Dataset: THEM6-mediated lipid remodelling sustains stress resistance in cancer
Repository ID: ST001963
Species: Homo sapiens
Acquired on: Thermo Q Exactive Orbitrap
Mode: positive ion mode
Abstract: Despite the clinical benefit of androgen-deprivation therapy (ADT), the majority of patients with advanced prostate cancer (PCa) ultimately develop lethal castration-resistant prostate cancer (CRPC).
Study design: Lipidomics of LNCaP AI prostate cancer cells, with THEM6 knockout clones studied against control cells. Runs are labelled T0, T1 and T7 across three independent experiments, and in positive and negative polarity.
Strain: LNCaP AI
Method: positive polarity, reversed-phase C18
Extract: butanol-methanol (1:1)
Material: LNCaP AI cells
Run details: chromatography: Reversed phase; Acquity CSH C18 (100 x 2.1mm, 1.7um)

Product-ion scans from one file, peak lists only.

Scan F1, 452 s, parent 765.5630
97.9758/3.09
184.0736/100.00
185.0770/14.94
501.5147/3.52
624.5064/25.44
758.2719/3.85

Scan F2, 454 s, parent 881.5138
116.9967/9.08
286.9903/100.00
302.1382/9.54
322.7924/11.15
409.1514/9.77
604.5469/16.91
606.8997/9.51
633.9907/10.21
881.5148/80.76

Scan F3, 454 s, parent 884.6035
234.8242/5.96
463.3328/6.87
722.3807/7.10
884.6069/100.00

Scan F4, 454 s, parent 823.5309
121.0299/11.59
134.0950/10.71
184.0729/12.07
339.0820/12.73
459.2470/17.92
485.2619/24.80
542.4886/18.20
637.6395/12.24
666.4857/100.00
725.5565/65.77

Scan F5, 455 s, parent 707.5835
184.0734/100.00
185.0769/15.48

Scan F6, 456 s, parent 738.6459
184.0735/100.00

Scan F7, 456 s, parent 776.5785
184.0735/100.00

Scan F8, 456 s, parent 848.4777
70.9987/10.16
86.0965/11.83
107.9273/10.08
146.9817/47.75
490.3197/12.85
523.4706/12.60
545.4516/63.67
669.4493/86.38
728.5199/100.00

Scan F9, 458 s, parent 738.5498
184.0735/100.00

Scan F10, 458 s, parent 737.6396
184.0735/100.00

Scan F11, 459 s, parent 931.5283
268.8539/7.91
286.9897/100.00
355.1934/9.19
931.5381/52.20

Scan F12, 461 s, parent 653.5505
57.0703/9.09
67.0545/11.33
71.0857/11.02
81.0701/17.04
91.0543/17.05
95.0855/16.10
131.0858/8.75
380.1027/8.39
516.8659/8.40
653.5497/100.00

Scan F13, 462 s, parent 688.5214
184.0736/100.00

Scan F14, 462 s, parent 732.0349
184.0734/100.00

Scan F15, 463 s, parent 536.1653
73.0470/5.26
149.0452/17.36
167.0554/12.65
239.0952/6.86
281.0515/23.14
299.0618/100.00
344.9762/8.56
359.0278/12.83
415.0364/32.98
503.1079/9.25

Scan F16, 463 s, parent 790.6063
184.0735/100.00
732.5496/9.75

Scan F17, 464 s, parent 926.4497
119.8998/9.30
146.8092/11.89
184.0734/56.64
515.1522/10.77
597.3555/11.88
741.4423/42.21
776.8503/12.12
828.4728/100.00
830.3497/11.40

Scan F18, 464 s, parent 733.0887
184.0734/100.00
185.0769/5.00

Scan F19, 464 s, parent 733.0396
184.0734/100.00
185.0770/4.26

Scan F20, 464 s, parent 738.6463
184.0735/100.00

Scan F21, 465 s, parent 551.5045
57.0703/13.77
71.0858/24.58
76.9776/9.60
95.0855/12.87
124.0406/10.19
124.0500/9.63
133.8260/10.31
143.0920/13.49
331.7336/12.79
551.5012/100.00

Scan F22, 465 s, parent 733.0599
184.0735/100.00
185.0771/3.25

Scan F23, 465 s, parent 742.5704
184.0735/100.00

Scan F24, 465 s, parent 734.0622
184.0735/100.00
185.0770/16.66

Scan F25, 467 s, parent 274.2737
161.0196/0.94
198.7242/1.03
204.5871/1.14
211.9566/1.05
274.2741/100.00

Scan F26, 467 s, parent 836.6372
88.1122/100.00
184.0734/3.74
577.5193/8.06

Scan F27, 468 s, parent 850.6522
63.0321/5.90
89.8633/6.09
102.1279/100.00
184.0735/9.45
357.1145/6.85
363.3246/6.70
405.9364/7.35
433.7612/7.57
577.5186/27.22

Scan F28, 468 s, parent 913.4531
184.0738/38.65
198.9745/20.58
433.2554/10.33
453.0954/8.69
547.9878/9.47
637.2106/8.98
656.4457/8.66
722.6710/10.19
781.1620/9.81
793.4977/100.00

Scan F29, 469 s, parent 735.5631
184.0735/100.00
185.0771/38.26
186.0780/28.59
187.0815/3.76
735.5622/4.26

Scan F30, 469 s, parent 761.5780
184.0735/100.00
185.0771/33.54
186.0779/24.69
577.5200/16.92
761.5778/3.86

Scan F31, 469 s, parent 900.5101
86.0964/13.95
110.9247/9.42
146.9811/28.52
160.1391/9.27
160.8509/9.88
202.7759/10.22
597.4836/54.98
721.4800/39.36
773.6907/10.89
780.5517/100.00

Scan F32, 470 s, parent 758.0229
184.0735/100.00

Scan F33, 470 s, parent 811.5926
184.0734/100.00
185.0769/30.91
186.0783/17.35
207.9982/14.73
341.3049/16.77
627.5334/20.45

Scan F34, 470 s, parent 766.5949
95.0857/4.44
184.0733/99.02
577.5192/100.00
578.5238/7.63
625.5156/10.94

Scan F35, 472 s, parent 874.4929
86.0968/10.55
99.0158/8.59
146.9821/34.28
510.6025/9.27
549.4893/10.38
571.4692/78.47
695.4576/63.18
754.5391/100.00
756.9255/12.73

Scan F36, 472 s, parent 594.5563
59.0608/100.00
82.9646/3.33
88.8912/3.29
134.9246/4.15
318.9620/3.88
321.1702/3.44

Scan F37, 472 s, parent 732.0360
184.0733/100.00

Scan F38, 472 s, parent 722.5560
184.0737/37.72
185.0777/8.31
186.0784/3.45
325.2989/1.58
359.2587/10.27
364.2632/3.26
407.3099/1.64
528.8023/1.47
653.7712/1.66
722.5551/100.00

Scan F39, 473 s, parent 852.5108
86.0967/41.55
146.9819/62.26
148.8725/12.99
160.0067/12.82
223.7429/11.56
438.8851/12.07
571.4715/100.00
695.4650/79.15
754.5408/95.36
838.1396/13.75

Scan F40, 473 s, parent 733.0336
184.0734/100.00
185.0769/3.78

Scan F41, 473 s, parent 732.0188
184.0735/100.00

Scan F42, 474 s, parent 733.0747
184.0734/100.00
185.0770/4.08

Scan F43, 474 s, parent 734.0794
184.0735/100.00
185.0770/16.32

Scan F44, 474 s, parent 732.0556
184.0733/100.00

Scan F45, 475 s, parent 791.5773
184.0735/100.00
185.0774/10.44
650.5223/20.09
733.5596/6.19

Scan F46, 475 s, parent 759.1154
184.0734/100.00
185.0769/4.55

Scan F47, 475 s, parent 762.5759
81.0700/3.74
83.0858/3.90
95.0855/4.54
97.1010/4.46
121.1013/3.70
184.0736/14.36
185.0770/6.69
186.0779/5.71
341.3050/18.23
577.5195/100.00

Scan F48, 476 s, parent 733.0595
184.0735/100.00
185.0771/3.23

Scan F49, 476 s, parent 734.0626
184.0735/100.00
185.0770/16.32

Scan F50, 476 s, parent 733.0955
184.0733/100.00
185.0768/5.12

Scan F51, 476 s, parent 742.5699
146.9818/3.77
184.0735/100.00
601.5067/5.26
694.8295/3.52

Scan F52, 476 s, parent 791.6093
184.0735/100.00
185.0773/13.79
650.5249/9.42

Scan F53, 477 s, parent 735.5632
184.0735/100.00
185.0771/31.79
186.0780/28.91
187.0810/3.85

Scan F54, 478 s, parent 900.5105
86.0965/17.48
146.9820/25.95
475.3587/4.72
569.1454/6.04
575.5078/8.13
597.4835/45.43
641.9810/4.85
721.4795/45.92
780.4208/6.24
780.5516/100.00

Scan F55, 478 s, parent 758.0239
184.0735/100.00

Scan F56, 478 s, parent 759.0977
184.0735/100.00
185.0770/4.43

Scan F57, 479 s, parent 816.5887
184.0735/100.00
758.5702/5.12

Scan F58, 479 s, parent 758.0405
184.0734/100.00

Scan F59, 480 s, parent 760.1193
184.0735/100.00
185.0770/16.25

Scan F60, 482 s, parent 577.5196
52.9891/9.01
67.0544/9.12
71.0858/12.67
81.0699/12.35
95.0858/15.03
109.1023/14.70
174.1034/12.12
385.1284/12.41
577.5142/100.00

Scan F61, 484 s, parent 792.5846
86.0966/3.24
184.0736/100.00

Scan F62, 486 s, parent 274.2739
55.0084/0.68
57.9460/0.63
94.1044/0.71
144.0853/0.70
173.9555/0.74
193.1638/0.76
242.9567/0.73
274.2742/100.00

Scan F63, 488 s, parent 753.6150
184.0736/100.00
753.6147/3.36

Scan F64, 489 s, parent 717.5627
184.0736/100.00
185.0771/9.77
575.5029/4.33
576.5076/46.78
717.5596/3.01

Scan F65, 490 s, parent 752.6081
184.0735/100.00

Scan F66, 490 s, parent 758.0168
184.0735/100.00

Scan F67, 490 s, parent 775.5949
84.0109/6.47
86.0965/26.05
146.9818/100.00
184.0737/44.36
504.5873/8.11
541.8723/7.60
570.5465/32.86
592.5302/79.93
716.5175/46.95
775.5930/60.06

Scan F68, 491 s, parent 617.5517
84.0365/17.43
87.9239/17.44
95.0852/29.08
157.9845/18.84
469.2148/19.71
471.6628/19.14
617.5450/100.00

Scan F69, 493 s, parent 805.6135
184.0735/100.00
185.0770/10.88

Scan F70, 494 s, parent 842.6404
59.0496/4.30
60.9692/4.19
62.0399/4.22
184.0734/100.00
241.3032/5.13
334.0956/5.42
530.6064/5.32
590.1951/5.31
743.7330/6.04
784.5835/6.08

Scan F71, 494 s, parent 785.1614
184.0735/100.00
185.0770/4.58

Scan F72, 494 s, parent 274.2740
91.3758/1.66
124.9204/0.67
274.2743/100.00

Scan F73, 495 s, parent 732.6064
184.0736/100.00
185.0769/3.72

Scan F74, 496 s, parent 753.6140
184.0735/100.00
753.6133/3.19

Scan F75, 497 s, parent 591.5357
57.0702/11.18
69.0701/8.22
81.0700/13.73
83.0857/7.15
95.0858/16.54
97.1014/15.04
109.1014/13.32
211.7653/7.26
217.1133/7.31
591.5299/100.00

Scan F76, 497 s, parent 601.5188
67.0545/14.78
81.0701/18.65
83.0856/8.06
89.0598/19.17
95.0857/15.48
149.1319/8.53
209.1693/7.93
211.1071/8.34
601.5252/100.00

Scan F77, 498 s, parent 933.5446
286.9905/100.00
656.5657/14.53
933.5464/66.46

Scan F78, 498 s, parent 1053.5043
75.9944/5.41
251.1633/7.35
286.9904/62.35
722.1627/7.48
733.7153/8.14
933.5424/100.00

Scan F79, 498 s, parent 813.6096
184.0735/100.00
185.0770/32.06
186.0780/22.66
629.5518/12.60
813.6016/4.06

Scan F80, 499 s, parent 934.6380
109.1015/3.56
205.1951/3.67
286.9901/48.78
341.3055/53.96
483.5095/3.26
629.5526/100.00
630.5538/4.59

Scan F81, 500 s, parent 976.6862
88.1123/100.00
215.8143/3.96
234.0553/3.84
281.2122/4.03
329.2553/4.08
408.8820/4.20
921.1631/4.78

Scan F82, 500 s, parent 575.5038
81.0697/32.40
95.0856/32.06
107.0853/24.12
113.0798/25.98
249.7555/27.54
320.0607/28.03
450.2070/28.91
541.0032/26.29
552.5686/30.13
575.5002/100.00

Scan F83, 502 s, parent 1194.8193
219.1751/11.25
563.2284/100.00
619.2885/52.78
675.3483/53.86
729.2857/41.82
731.4116/39.99
785.3453/16.89
787.4758/11.91
843.5422/15.61
908.9969/10.91

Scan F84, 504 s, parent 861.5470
184.0737/60.40
185.0771/5.04
245.1156/3.35
283.0194/100.00
525.0734/4.19
579.5338/15.91
601.5140/5.08
606.0958/3.95

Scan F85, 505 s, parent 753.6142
184.0736/100.00
753.6110/3.50

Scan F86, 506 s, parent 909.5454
268.8806/4.08
286.9908/100.00
346.4203/4.20
909.5473/69.19

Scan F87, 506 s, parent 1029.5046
238.7839/7.33
246.2248/7.07
282.9045/6.97
286.9899/61.96
909.5468/100.00
946.6534/8.51
1029.5070/8.81

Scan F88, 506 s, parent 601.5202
71.0856/13.71
83.0857/15.92
85.9851/13.34
89.0599/17.38
95.0856/16.89
109.1009/16.46
133.0854/15.43
155.2026/13.73
430.0748/12.92
601.5169/100.00

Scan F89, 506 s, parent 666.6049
60.9501/7.89
155.0993/10.24
268.8331/11.32
283.2620/100.00
309.2790/94.04
454.0766/11.50
575.2919/13.22
666.6002/56.15

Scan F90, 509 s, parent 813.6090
184.0735/100.00
185.0773/24.19
186.0780/15.10
629.5490/8.73

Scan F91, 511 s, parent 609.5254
67.0543/57.96
69.0338/75.68
81.0335/54.35
81.0700/73.83
95.0856/100.00
97.0650/70.56
105.0703/52.00
109.1013/83.25
121.1015/88.82
279.2685/98.58

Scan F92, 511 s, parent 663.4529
94.8694/12.89
158.1368/13.98
172.1176/13.82
233.0228/12.40
407.7149/15.69
427.4291/14.90
495.2696/100.00
549.7355/13.90
551.3282/88.33
607.3931/25.29

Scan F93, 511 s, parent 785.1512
184.0736/100.00
185.0771/4.93

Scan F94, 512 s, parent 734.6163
184.0735/100.00
185.0770/3.92

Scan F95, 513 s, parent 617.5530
95.0859/58.15
341.3072/97.56
609.7861/61.23
617.5511/100.00

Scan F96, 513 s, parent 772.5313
184.0735/100.00

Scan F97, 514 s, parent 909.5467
64.9818/10.39
165.8763/10.93
259.2875/12.82
286.9911/100.00
542.8720/14.10
552.7620/12.67
632.5685/50.54
798.5225/12.34
909.5371/64.89

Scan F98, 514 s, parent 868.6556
184.0736/100.00
378.1290/5.20
513.8567/5.51
810.5973/8.38

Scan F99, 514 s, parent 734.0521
184.0734/100.00

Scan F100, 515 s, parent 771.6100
184.0736/100.00
185.0777/9.06
